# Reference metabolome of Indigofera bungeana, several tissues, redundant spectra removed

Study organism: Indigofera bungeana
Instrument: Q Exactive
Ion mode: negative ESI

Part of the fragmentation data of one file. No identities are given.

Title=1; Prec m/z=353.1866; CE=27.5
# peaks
353.1860: 100.0
295.2278: 37.5
191.0555: 34.3
277.2176: 20.5
171.1019: 15.3
59.0125: 4.1
296.2341: 3.3
295.2601: 2.7
85.0284: 2.5
179.0349: 2.4
278.2213: 2.2
317.2114: 2.0
118.0821: 1.6
195.1380: 1.6

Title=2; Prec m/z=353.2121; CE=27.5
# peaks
353.2121: 100.0
163.1120: 93.7
177.0913: 69.8
191.0555: 7.2
178.0948: 4.6
164.1153: 4.5

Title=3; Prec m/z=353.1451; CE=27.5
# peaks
59.0125: 100.0
71.0126: 10.4

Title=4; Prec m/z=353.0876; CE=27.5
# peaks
191.0554: 100.0
85.0282: 9.4
169.0133: 7.2
125.0233: 5.3

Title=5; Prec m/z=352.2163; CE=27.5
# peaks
96.9589: 100.0
352.2161: 97.2
79.9560: 11.2
95.9511: 6.6
152.0017: 5.2

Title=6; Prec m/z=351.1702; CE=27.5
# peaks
351.1708: 100.0
275.2017: 22.2
171.1017: 21.2
293.2116: 15.8
59.0126: 10.9
121.1014: 7.7
276.2047: 4.3
333.2425: 3.2
217.0796: 2.6
127.1116: 2.4
256.0788: 2.4
261.8239: 2.4
61.9619: 2.0

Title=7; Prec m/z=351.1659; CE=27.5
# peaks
59.0125: 100.0
163.0026: 9.7
308.1145: 7.4
209.0090: 7.3
70.0009: 7.2
236.0925: 7.1
115.0025: 5.4
222.0768: 4.4
125.0231: 4.2

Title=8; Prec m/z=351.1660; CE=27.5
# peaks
59.0125: 100.0
351.1657: 51.3
89.0232: 31.5
71.0125: 27.6
101.0233: 20.6
119.0340: 16.8
113.0233: 13.2
171.1019: 12.5
153.0914: 10.4
179.0555: 5.5
85.0283: 4.6
307.1295: 4.1

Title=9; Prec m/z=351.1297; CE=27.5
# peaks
101.0596: 100.0
351.1295: 46.0
59.0125: 40.8
113.0234: 18.6
249.0614: 16.1
71.0125: 14.0
85.0283: 13.8
75.0075: 12.3
99.0076: 7.9
89.0232: 6.8
87.0075: 6.3
95.0127: 4.2

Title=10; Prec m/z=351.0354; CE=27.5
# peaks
166.9977: 100.0
183.0291: 63.8
139.0027: 42.9
111.0076: 29.9
185.0082: 26.2
199.0241: 20.0
181.0134: 12.8
123.0077: 12.2
153.0184: 8.3
95.0126: 7.2
184.0318: 5.5
168.0024: 5.0
59.0124: 4.3
140.0099: 4.3
67.0176: 4.2

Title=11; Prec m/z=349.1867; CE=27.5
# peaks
59.0125: 100.0
71.0125: 87.7
89.0231: 76.8
101.0232: 57.8
349.1863: 45.2
113.0233: 40.1
119.0339: 37.3
85.0282: 25.6
161.0446: 19.3
73.0282: 10.6
187.1329: 9.6
179.0553: 8.7
143.0341: 6.9
72.9918: 6.8
95.0126: 5.7
58.0047: 5.5
83.0125: 5.5
99.0076: 5.1
87.0076: 4.7
57.0332: 4.2
55.0175: 4.0

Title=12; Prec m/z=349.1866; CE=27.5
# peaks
59.0125: 100.0
71.0124: 4.9

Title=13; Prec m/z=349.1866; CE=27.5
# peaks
59.0125: 100.0
71.0124: 4.9

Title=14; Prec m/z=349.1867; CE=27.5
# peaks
59.0125: 100.0

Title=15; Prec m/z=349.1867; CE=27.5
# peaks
71.0126: 100.0
59.0125: 92.9
89.0232: 68.0
101.0231: 67.6
349.1862: 66.2
113.0233: 41.0
119.0340: 34.6
161.0446: 33.5
69.9253: 29.8
69.9213: 22.2
85.0281: 22.2
73.0282: 20.2
194.9923: 17.5
166.9974: 13.5
287.0189: 13.1
233.0461: 12.9
95.0127: 11.8
154.9979: 10.0
147.0451: 9.8
267.1012: 9.7
246.7314: 9.1
55.0177: 8.8

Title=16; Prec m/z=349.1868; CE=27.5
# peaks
59.0125: 100.0
71.0126: 89.9
89.0232: 66.8
101.0233: 44.6
113.0234: 35.1
119.0340: 31.9
349.1868: 25.4
85.0283: 23.2
161.0445: 16.0
179.0554: 9.6
73.0281: 9.0
187.1330: 8.0
72.9918: 7.6
95.0126: 7.3
57.0331: 6.0
128.0344: 6.0
99.0074: 5.6
58.0045: 5.3
143.0342: 5.3
83.0123: 5.0
133.0683: 5.0
87.0077: 4.5

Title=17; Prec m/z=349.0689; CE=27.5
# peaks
267.0661: 100.0
252.0425: 74.9
261.1472: 10.7
223.0398: 9.9
268.0696: 8.8
251.0350: 7.8
253.0458: 5.0
132.0208: 4.2

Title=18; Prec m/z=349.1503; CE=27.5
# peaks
201.1126: 100.0
139.1119: 32.9
59.0125: 23.5
71.0125: 17.8
349.1509: 13.7
101.0233: 11.1
89.0232: 10.0
85.0282: 7.2
55.0176: 6.0
113.0232: 5.6
202.1160: 5.5
147.0287: 4.5
119.0339: 4.0

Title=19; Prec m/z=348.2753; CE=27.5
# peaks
59.0125: 100.0
197.1222: 4.9
96.9586: 4.8
99.9343: 4.4
114.9482: 4.4
68.9780: 4.1

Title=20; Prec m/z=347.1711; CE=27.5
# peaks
347.1710: 100.0
59.0125: 56.9
71.0126: 37.2
101.0233: 28.5
89.0232: 26.2
167.1069: 22.2
113.0233: 12.6
119.0339: 12.3
85.0283: 10.9
73.0283: 4.2
83.0126: 3.7
72.9918: 3.4
169.1222: 3.3
185.1179: 3.2
95.0125: 2.8

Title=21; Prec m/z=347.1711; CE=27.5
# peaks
59.0125: 100.0
71.0125: 56.4
89.0232: 51.6
101.0232: 40.4
347.1706: 37.1
167.1069: 34.8
119.0339: 24.4
113.0233: 20.4
85.0283: 12.9
72.9918: 6.8
83.0489: 6.1
74.0234: 5.4
95.0127: 4.9

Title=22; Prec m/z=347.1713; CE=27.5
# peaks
59.0125: 100.0
71.0125: 14.8
101.0233: 9.8
305.1613: 7.3
113.0232: 7.2
85.0282: 7.1
73.0284: 5.5
83.0490: 5.3
161.0445: 5.1

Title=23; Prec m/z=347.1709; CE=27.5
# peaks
59.0125: 100.0
101.0232: 70.6
71.0125: 70.2
347.1705: 32.2
85.0282: 30.3
89.0231: 28.4
113.0232: 28.3
161.0445: 22.9
73.0282: 18.6
83.0126: 13.6
119.0339: 10.3
99.0075: 9.1
185.1173: 6.4
159.0289: 5.3
95.0124: 5.0
55.0175: 4.7
72.9918: 4.2
57.0332: 4.0

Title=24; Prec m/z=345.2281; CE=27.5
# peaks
345.2281: 100.0
171.1017: 24.6
185.1175: 10.2
197.1176: 8.8
201.1125: 7.6
141.0915: 5.1
290.9717: 5.1
125.0962: 4.1
327.2163: 3.9
59.0124: 3.5
113.0961: 3.5
127.1114: 2.8
129.0912: 2.7
99.0805: 2.6
169.1225: 2.4
248.9604: 2.4
73.0282: 2.3
215.1284: 2.3
315.0045: 2.3
330.0274: 2.2
213.1129: 2.1
186.9550: 1.8

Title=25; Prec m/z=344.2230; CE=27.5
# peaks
118.0652: 100.0
300.2328: 11.5
169.1589: 10.3
208.1702: 8.7
344.2233: 8.0
119.0684: 4.7
91.0541: 4.1

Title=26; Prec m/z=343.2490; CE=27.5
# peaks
343.2490: 100.0
225.1493: 21.7
193.1228: 15.5
171.1019: 14.7
99.0804: 8.5
243.1600: 7.7
211.1337: 3.0
293.2132: 2.2
125.0961: 1.9
69.0333: 1.7
121.1014: 1.7
83.0490: 1.6
70.0460: 1.5
226.1526: 1.4
59.0124: 1.2
137.0962: 1.1
165.1276: 1.1
325.2385: 1.1
97.0647: 1.0
311.2231: 0.9

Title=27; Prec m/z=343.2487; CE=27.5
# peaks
343.2488: 100.0
171.1018: 72.3
121.1012: 11.6
139.1121: 3.3

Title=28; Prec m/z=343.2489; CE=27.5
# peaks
343.2489: 100.0
171.1019: 48.3
225.1492: 7.9
121.1013: 7.5
193.1225: 7.4
99.0805: 3.7
243.1600: 3.1
293.2116: 3.1
127.1116: 2.2

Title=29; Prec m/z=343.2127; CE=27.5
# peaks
209.1177: 100.0
343.2129: 32.5
83.0490: 15.4
171.1020: 10.5
59.0125: 9.4
163.1119: 9.3
210.1208: 7.2
313.0358: 7.2
165.1278: 7.0
229.1443: 6.5
211.1340: 4.0

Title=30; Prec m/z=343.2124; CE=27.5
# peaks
171.1018: 100.0
343.2125: 71.3
71.0490: 7.7
135.0806: 6.7
83.0489: 5.8
95.0490: 5.8
97.0646: 5.3
201.1124: 5.3
85.0282: 5.1
153.0910: 5.0
172.1052: 4.4
57.0332: 4.1

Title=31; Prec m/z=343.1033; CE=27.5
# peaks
123.0077: 100.0
138.0313: 54.4
139.0392: 40.0
124.0157: 26.2
95.0127: 5.8
59.0125: 5.3

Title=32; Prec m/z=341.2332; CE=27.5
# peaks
341.2331: 100.0
171.1018: 71.2
59.0125: 31.6
89.0232: 29.1
71.0125: 25.6
84.0205: 19.7
291.1964: 13.4
253.1451: 13.2
179.0552: 12.0
101.0234: 11.5
97.0285: 11.2
99.0439: 11.1
119.0337: 10.5
225.1497: 9.1
113.0236: 8.8
235.1338: 6.7
193.1227: 6.4
81.0332: 5.6
71.0490: 5.1
97.0647: 5.1
83.0488: 4.8
172.1052: 4.3

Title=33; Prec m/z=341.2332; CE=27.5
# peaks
341.2332: 100.0
171.1019: 66.0
84.0204: 24.8
97.0282: 9.6
225.1489: 8.1
99.0439: 6.9
193.1228: 4.4
243.1595: 3.8
97.0645: 3.6
172.1053: 3.5
119.0857: 2.8

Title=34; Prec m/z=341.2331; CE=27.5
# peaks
341.2331: 100.0
171.1017: 23.7
225.1490: 22.3
193.1228: 17.1
97.0646: 11.0
243.1596: 9.9
59.0125: 8.8
84.0205: 8.8
89.0231: 5.6
71.0125: 5.4
97.0284: 3.3
211.1334: 2.8
101.0232: 2.6
291.1964: 2.5
99.0439: 2.2
119.0337: 2.1
226.1524: 2.1
69.0333: 2.0
113.0230: 2.0
125.0962: 1.8
183.1383: 1.8
253.1437: 1.7

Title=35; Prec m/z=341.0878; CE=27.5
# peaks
179.0343: 100.0
135.0442: 99.9
341.0866: 8.9
180.0377: 4.1

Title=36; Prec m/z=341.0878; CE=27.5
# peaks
135.0443: 100.0
179.0344: 5.9
59.0125: 4.0

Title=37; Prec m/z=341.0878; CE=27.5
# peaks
179.0342: 100.0
135.0441: 94.3
341.0860: 9.1
59.0125: 4.1

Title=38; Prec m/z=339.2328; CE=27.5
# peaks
163.1120: 100.0
339.2329: 61.3

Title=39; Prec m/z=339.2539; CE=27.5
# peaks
59.0125: 100.0
297.2434: 39.6
339.2545: 8.3
279.2325: 6.8

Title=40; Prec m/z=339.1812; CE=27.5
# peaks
59.0125: 100.0

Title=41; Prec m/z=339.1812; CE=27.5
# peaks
59.0125: 100.0

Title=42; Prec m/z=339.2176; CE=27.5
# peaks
171.1019: 100.0
321.2068: 41.8
71.0489: 36.0
322.2091: 5.1
306.1841: 4.4
172.1054: 4.2
249.1485: 4.0

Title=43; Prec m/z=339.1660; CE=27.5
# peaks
59.0125: 100.0
149.0599: 26.5
177.0187: 26.1
189.0551: 19.5
147.0443: 18.8
135.0441: 16.1
279.1446: 15.6
175.0394: 15.5
217.0501: 14.8
235.0614: 13.7
71.0126: 13.0
161.0239: 12.8
109.0284: 11.8
191.0712: 11.3
161.0599: 9.7
148.0523: 9.4
295.0821: 9.1
101.0234: 8.8
133.0288: 8.7
237.0406: 7.8
219.0301: 7.7
163.0400: 6.3

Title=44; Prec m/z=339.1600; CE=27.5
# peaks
339.1592: 100.0
225.0916: 93.2
295.1701: 68.0
183.0114: 45.5
197.0271: 33.2
237.0918: 21.9
226.0947: 6.7
296.1724: 5.4
59.0125: 5.3
211.0426: 4.5
163.1115: 4.1

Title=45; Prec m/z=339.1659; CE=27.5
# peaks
59.0125: 100.0
71.0125: 6.0
279.1457: 4.7
101.0231: 4.0

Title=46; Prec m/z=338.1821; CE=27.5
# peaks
130.0864: 100.0
223.2026: 10.3
117.8556: 9.5
85.1087: 8.9
78.9576: 8.8
97.8807: 8.7
119.0775: 8.7
53.9755: 8.6

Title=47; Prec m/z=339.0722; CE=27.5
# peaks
135.0078: 100.0
153.0184: 66.1
91.0177: 58.7
339.0722: 24.1
109.0284: 16.4

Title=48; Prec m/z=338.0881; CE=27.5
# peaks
338.0882: 100.0
164.0470: 81.5
149.0234: 80.1
179.0706: 78.2
115.0025: 57.5
114.0185: 56.8
223.0606: 55.2
71.0125: 41.7
222.0765: 38.3
161.0711: 29.8
132.0291: 23.2
276.0878: 19.4
294.0981: 15.4
204.0768: 15.0
205.0496: 13.9
59.0124: 12.5
143.0603: 11.8
121.0280: 11.3
177.0181: 9.1
202.0496: 8.2
153.0540: 7.3
190.0258: 7.0

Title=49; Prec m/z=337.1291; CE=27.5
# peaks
133.0649: 100.0
134.0682: 4.6
59.0125: 4.5

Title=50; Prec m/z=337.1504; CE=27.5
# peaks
59.0125: 100.0
191.0549: 7.8
163.0390: 5.2
119.0490: 4.3

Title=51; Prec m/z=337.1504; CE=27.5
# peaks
59.0125: 100.0
132.0292: 22.4
85.0282: 7.3
88.0389: 5.6
163.0399: 5.0
119.0489: 4.4

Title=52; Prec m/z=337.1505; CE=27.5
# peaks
59.0125: 100.0
85.0284: 5.5

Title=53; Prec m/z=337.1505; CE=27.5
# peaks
337.1502: 100.0
59.0125: 93.8
89.0232: 50.9
71.0125: 48.3
101.0233: 30.0
119.0340: 26.3
113.0235: 18.0
305.0297: 14.6
273.0042: 13.1
85.0284: 10.8
169.0133: 9.4
181.0136: 8.4
245.0090: 7.4
166.9976: 7.3
95.0126: 7.0
183.0289: 7.0
125.0232: 6.9
157.0864: 5.9
179.0559: 5.6
261.0402: 5.4
217.0146: 5.3
153.0172: 5.1

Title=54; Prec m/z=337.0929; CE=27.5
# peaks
59.0125: 100.0
191.0555: 52.6
131.0340: 37.4
119.0492: 27.9
163.0392: 17.3
73.0282: 15.2
71.0125: 5.7

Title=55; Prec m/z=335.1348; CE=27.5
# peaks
85.0283: 100.0
129.0184: 40.3
111.0077: 29.0
205.0348: 22.7
57.0333: 19.1
291.1255: 15.6
129.0911: 13.2
83.0126: 11.4
71.0126: 9.0
223.0452: 5.9
59.0126: 5.2
101.0234: 5.0

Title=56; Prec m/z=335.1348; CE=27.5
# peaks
85.0282: 100.0
129.0182: 38.3
111.0076: 28.8
259.1338: 27.3
230.0945: 24.2
57.0332: 22.9
205.0350: 20.7
129.0910: 15.8
291.1602: 12.3
83.0126: 11.7
189.0550: 11.2
71.0124: 10.0
59.0125: 6.5
55.0176: 5.9
101.0232: 5.8
223.0450: 4.9

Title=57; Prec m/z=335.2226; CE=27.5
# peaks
335.2226: 100.0
183.0290: 2.4

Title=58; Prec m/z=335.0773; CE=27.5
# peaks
135.0442: 100.0
179.0342: 74.5
161.0235: 22.4
335.0773: 13.7
93.0334: 11.3
133.0285: 8.1
137.0235: 5.6
134.0364: 4.5
111.0439: 4.2

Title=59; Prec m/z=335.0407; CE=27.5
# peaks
183.0291: 100.0
168.0056: 4.6
184.0323: 4.3

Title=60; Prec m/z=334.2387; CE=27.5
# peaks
74.0235: 100.0
334.2390: 40.4

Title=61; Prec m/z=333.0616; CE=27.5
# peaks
165.0185: 100.0
197.0450: 42.6
137.0235: 36.9
121.0285: 10.5
97.0283: 9.4
301.0349: 5.4

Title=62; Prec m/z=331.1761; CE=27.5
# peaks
71.0125: 100.0
59.0125: 72.9
101.0232: 59.2
89.0232: 47.3
113.0233: 38.9
85.0283: 35.0
161.0446: 27.0
155.1068: 22.8
119.0339: 21.7
73.0282: 20.2
199.0971: 16.0
297.1455: 15.5
203.0817: 11.9
253.1556: 10.7
99.0077: 8.3
74.0235: 8.1
87.0075: 8.1
169.0133: 8.0
83.0126: 7.9
125.0233: 6.6
72.9919: 6.4
95.0127: 6.2

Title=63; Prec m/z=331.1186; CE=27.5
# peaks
183.0658: 100.0
139.0755: 97.1
147.0441: 43.3
165.0547: 22.3
169.0137: 20.5
121.0645: 20.1
125.0232: 11.5
140.0793: 6.0
171.1016: 6.0
277.0976: 4.9
59.0124: 4.8
137.0231: 4.6
303.0880: 4.6
130.0508: 4.3
174.9678: 4.1
198.8642: 4.1
